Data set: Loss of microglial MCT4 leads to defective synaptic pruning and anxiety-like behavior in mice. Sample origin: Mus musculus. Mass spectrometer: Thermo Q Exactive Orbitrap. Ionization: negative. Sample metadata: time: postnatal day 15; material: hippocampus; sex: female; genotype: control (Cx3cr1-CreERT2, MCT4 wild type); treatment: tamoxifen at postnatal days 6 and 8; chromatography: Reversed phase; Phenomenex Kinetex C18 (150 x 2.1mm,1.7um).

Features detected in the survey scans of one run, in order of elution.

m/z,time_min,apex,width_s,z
289.129,3.12,4.8e3,5,-
701.539,3.12,4.5e3,2,-
154.027,3.13,1.6e4,4,-
77.013,3.13,7.6e3,4,-
723.516,3.13,6.5e3,4,-
201.052,3.13,6.2e3,2,-
653.458,3.15,8.5e3,16,-
222.120,3.15,8.4e3,6,-
240.076,3.15,6.8e3,9,-
172.957,3.15,5.8e3,7,-
121.028,3.16,4.5e4,3,-
223.037,3.16,8.1e3,11,-
193.026,3.16,7.1e3,5,-
78.917,3.16,6.5e3,17,-
116.933,3.16,1.2e4,11,-
840.531,3.16,7.3e3,3,-
112.014,3.16,6.5e3,8,-
100.998,3.17,9.0e4,4,-
65.997,3.17,6.1e4,6,-
359.295,3.17,2.5e4,2,-
82.016,3.17,2.0e4,9,-
210.041,3.17,1.2e4,11,-
203.056,3.17,1.1e4,5,-
295.264,3.17,1.1e4,2,-
160.038,3.17,1.1e4,27,-
124.998,3.17,9.7e3,5,-
224.068,3.17,9.5e3,28,-
216.052,3.17,9.3e3,13,-
237.053,3.17,8.7e3,12,-
167.020,3.17,8.5e3,19,-
176.045,3.17,8.4e3,7,-
169.025,3.17,8.2e3,7,-
181.026,3.17,8.1e3,7,-
144.038,3.18,5.5e3,4,-
176.020,3.19,7.0e3,3,-
210.053,3.19,6.1e3,4,-
389.267,3.19,5.4e3,3,-
474.386,3.20,2.5e4,30,-
74.023,3.20,6.1e3,20,-
97.039,3.20,4.2e4,7,-
